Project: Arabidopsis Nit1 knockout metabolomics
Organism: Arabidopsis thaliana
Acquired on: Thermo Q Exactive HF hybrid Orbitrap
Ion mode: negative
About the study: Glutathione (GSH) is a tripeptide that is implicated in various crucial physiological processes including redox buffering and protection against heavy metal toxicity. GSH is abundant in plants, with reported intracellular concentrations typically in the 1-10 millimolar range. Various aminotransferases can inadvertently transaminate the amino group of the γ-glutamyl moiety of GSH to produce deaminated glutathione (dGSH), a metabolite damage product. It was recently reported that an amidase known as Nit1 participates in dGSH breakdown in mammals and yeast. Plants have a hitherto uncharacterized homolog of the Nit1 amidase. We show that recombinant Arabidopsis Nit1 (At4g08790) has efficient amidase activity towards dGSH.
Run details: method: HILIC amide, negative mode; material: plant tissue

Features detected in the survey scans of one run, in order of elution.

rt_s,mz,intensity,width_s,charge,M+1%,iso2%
265,78.9176,5.7e5,4,-,-,-
265,230.9974,3.2e5,9,-,-,-
265,226.9314,3.2e5,3,-,-,-
265,227.0561,2.8e5,8,-,-,-
265,209.0662,2.3e5,14,-,-,-
266,134.0461,1.5e6,2,1,8,-
266,133.0495,9.0e5,17,-,-,-
266,272.0262,3.8e5,15,-,-,-
266,317.8816,3.2e5,4,-,-,-
266,353.0366,2.5e5,9,-,-,-
267,83.0126,1.5e6,5,-,-,-
267,197.8074,1.0e6,3,-,-,-
267,160.8411,8.9e5,16,-,-,-
267,195.8103,8.2e5,4,-,-,-
267,351.8615,6.8e5,5,-,-,-
267,353.8585,6.1e5,5,-,-,-
267,199.8045,4.9e5,3,-,-,-
267,195.0328,4.2e5,15,-,-,-
267,226.9346,3.4e5,12,-,-,-
267,247.0039,3.0e5,12,-,-,-
267,263.0159,2.6e5,17,-,-,-
267,134.8936,2.4e5,4,-,-,-
267,87.0075,1.4e6,2,-,-,-
267,162.8382,9.0e5,29,-,-,-
267,161.0083,3.0e5,13,-,-,-
267,164.8353,2.7e5,15,-,-,-
267,128.9585,2.3e5,15,-,-,-
268,132.8668,1.4e6,5,-,-,-
268,245.0069,9.2e5,12,-,-,-
268,149.0446,3.0e5,11,-,-,-
270,190.9278,3.1e5,17,-,-,-
270,101.0232,9.3e5,4,-,-,-
271,112.9868,4.0e6,5,-,-,-
271,160.0606,9.1e5,4,-,-,-
271,142.0499,8.4e5,3,-,-,-
271,100.9324,7.1e5,6,-,-,-
272,87.0075,1.2e6,8,-,-,-
272,134.8639,9.4e5,19,-,-,-
272,146.9650,7.5e5,10,-,-,-
272,136.8620,3.6e5,15,-,-,-
272,162.9390,3.2e5,7,-,-,-
274,91.0024,2.0e6,7,-,-,-
274,132.8668,1.3e6,6,-,-,-
274,197.8074,9.6e5,7,-,-,-
274,311.1350,7.8e5,8,-,-,-
274,195.8103,6.6e5,8,-,-,-
274,199.8045,4.5e5,7,-,-,-
274,146.9376,3.0e5,17,-,-,-
274,186.1129,2.5e5,17,-,-,-
275,220.0612,4.6e5,9,-,-,-
275,74.9897,2.3e5,14,-,-,-
275,187.8604,9.2e5,23,-,-,-
275,323.0984,5.7e5,6,1,12,-
276,214.8796,5.8e5,14,-,-,-
276,189.8574,5.5e5,21,-,-,-
276,177.0397,2.3e5,8,-,-,-
277,72.9918,2.0e6,19,-,-,-
277,211.0278,1.2e6,4,-,-,-
277,167.0553,8.2e5,4,-,-,-
277,137.0233,5.1e5,5,-,-,-
277,253.0354,4.6e5,6,-,-,-
277,101.0232,1.0e6,5,-,-,-
277,347.0985,3.8e5,3,-,-,-
277,322.0934,3.6e5,6,-,-,-
278,100.0028,2.3e6,2,-,-,-
278,239.0771,6.4e5,5,-,-,-
278,96.9588,5.7e5,2,-,-,-
278,130.0498,4.0e5,2,-,-,-
278,273.0983,3.2e5,4,-,-,-
278,200.0018,3.1e5,3,-,-,-
278,311.1689,2.6e5,3,-,-,-
278,749.5355,2.2e5,5,-,-,-
279,143.0019,6.6e5,3,-,-,-
279,127.0025,4.3e5,3,-,-,-
279,240.9965,2.4e5,5,-,-,-
279,330.0469,2.3e5,4,-,-,-
279,129.0447,2.2e5,7,-,-,-
279,226.9313,4.8e5,4,-,-,-
279,400.9451,4.1e5,5,-,-,-
279,447.9597,3.5e5,3,-,-,-
279,255.0543,3.3e5,2,-,-,-
279,182.9694,2.6e5,6,-,-,-
279,100.0028,2.5e6,3,-,-,-
280,147.0289,1.8e6,7,-,-,-
280,88.9867,4.1e5,6,-,-,-
280,253.9996,4.0e5,8,-,-,-
280,503.1962,3.5e5,4,-,-,-
280,254.0890,3.4e5,14,-,-,-
280,325.1846,2.8e5,2,-,-,-
280,253.9446,2.3e5,4,-,-,-
280,83.0126,3.3e6,5,-,-,-
280,101.0232,1.9e6,4,1,4,-
280,96.9589,1.8e6,2,-,-,-
280,87.0075,1.6e6,9,-,-,-
280,73.0282,1.1e6,7,-,-,-
280,391.0328,1.1e6,5,1,8,-
280,124.9869,1.1e6,6,-,-,-
280,119.0271,1.0e6,5,-,-,-
280,275.0411,8.2e5,4,-,-,-
280,116.9274,7.9e5,14,-,-,-
280,287.0044,7.8e5,5,-,-,-
280,127.0026,5.6e5,4,-,-,-
280,119.0298,5.1e5,5,-,-,-
280,67.0176,5.0e5,5,-,-,-
280,86.7561,4.8e5,4,-,-,-
280,288.9876,4.3e5,3,-,-,-
280,390.0368,3.9e5,3,-,-,-
280,166.9953,3.6e5,4,-,-,-
280,517.2117,3.5e5,3,-,-,-
280,430.1215,3.4e5,3,-,-,-
280,480.1015,3.3e5,4,-,-,-
280,86.7578,2.9e5,4,-,-,-
280,263.0564,2.9e5,4,-,-,-
280,290.9449,2.7e5,8,-,-,-
280,185.0084,2.7e5,2,-,-,-
280,154.9977,2.4e5,6,-,-,-
281,68.9968,3.0e5,4,-,-,-
281,255.0128,2.4e5,16,-,-,-
281,130.0498,1.6e6,3,-,-,-
281,226.9856,4.6e5,5,-,-,-
281,254.0310,3.4e5,19,-,-,-
282,115.0025,1.6e6,5,-,-,-
282,100.9324,8.9e5,14,-,-,-
282,155.0341,7.4e5,5,-,-,-
282,227.0094,5.8e5,13,-,-,-
282,172.9661,8.2e5,5,-,-,-
282,210.9825,7.9e5,13,-,-,-
282,227.0064,5.2e5,13,-,-,-
282,226.9352,5.0e5,6,-,-,-
282,130.9975,4.4e5,5,-,-,-
282,253.9401,3.6e5,11,-,-,-
282,320.0628,2.4e5,4,-,-,-
282,227.0132,2.2e5,3,-,-,-
282,322.0781,8.7e5,7,-,-,-
282,281.0878,2.3e5,4,-,-,-
283,198.0072,2.0e6,5,-,-,-
283,115.0693,1.5e6,3,-,-,-
283,521.2033,5.1e5,4,-,-,-
283,88.0391,4.2e5,7,-,-,-
283,330.0834,3.3e5,5,-,-,-
284,130.0498,2.3e6,3,1,10,-
284,100.0028,2.2e6,3,-,-,-
284,315.8847,9.7e5,4,-,-,-
284,351.8615,9.0e5,5,-,-,-
284,353.8584,7.9e5,4,-,-,-
284,119.0336,6.1e5,2,-,-,-
284,197.8074,5.5e5,2,-,-,-
284,317.8815,4.9e5,3,-,-,-
284,301.0930,4.9e5,3,-,-,-
284,347.0986,4.8e5,5,-,-,-
284,304.0676,4.8e5,6,-,-,-
284,220.0612,4.5e5,7,-,-,-
284,319.8983,4.2e5,4,-,-,-
284,195.8104,3.4e5,2,-,-,-
284,199.8045,2.4e5,3,-,-,-
284,355.8557,2.2e5,2,-,-,-
284,122.0236,2.2e5,6,-,-,-
285,91.0024,1.9e6,3,-,-,-
285,321.8952,2.8e5,3,-,-,-
285,130.0499,1.7e6,4,-,-,-
286,117.0182,1.1e6,4,-,-,-
286,119.0338,1.3e6,4,-,-,-
286,289.0679,8.4e5,4,1,8,-
286,161.0447,2.8e5,6,-,-,-
287,237.0402,3.5e6,6,1,14,-
287,100.0028,2.2e6,3,1,3,-
287,101.0232,1.8e6,6,-,-,-
287,312.0952,1.4e6,5,1,15,-
287,231.0096,1.4e6,3,-,-,-
287,87.0075,1.3e6,7,-,-,-
287,115.0025,1.3e6,8,-,-,-
287,258.0292,8.4e5,4,-,-,-
287,486.1410,8.0e5,2,1,30,-
287,233.0068,5.2e5,4,-,-,-
287,133.0131,4.2e5,6,-,-,-
287,222.0769,3.9e5,6,-,-,-
287,414.1045,3.2e5,3,-,-,-
287,165.0396,3.0e5,3,-,-,-
287,391.0330,2.7e5,2,-,-,-
287,294.9583,2.6e5,3,-,-,-
287,301.0569,2.5e5,2,-,-,-
287,71.0125,3.9e6,7,-,-,-
287,208.9854,2.0e6,13,-,-,-
287,243.0622,2.0e6,5,1,11,-
287,117.0182,1.0e6,7,-,-,-
287,245.0068,8.5e5,4,-,-,-
287,197.0562,7.0e5,3,-,-,-
287,279.0390,6.2e5,3,-,-,-
287,381.0830,3.7e5,4,-,-,-
287,292.9319,3.0e5,3,-,-,-
287,281.0361,2.6e5,3,-,-,-
287,179.0554,2.6e5,15,-,-,-
287,254.0032,2.6e5,4,-,-,-
287,156.9955,2.5e5,4,-,-,-
287,293.0346,2.3e5,10,-,-,-
288,306.0581,4.8e5,4,-,-,-
288,272.0261,4.6e5,10,-,-,-
288,134.0461,2.6e5,4,-,-,-
288,247.0039,2.5e5,4,-,-,-
288,294.9294,2.3e5,4,-,-,-
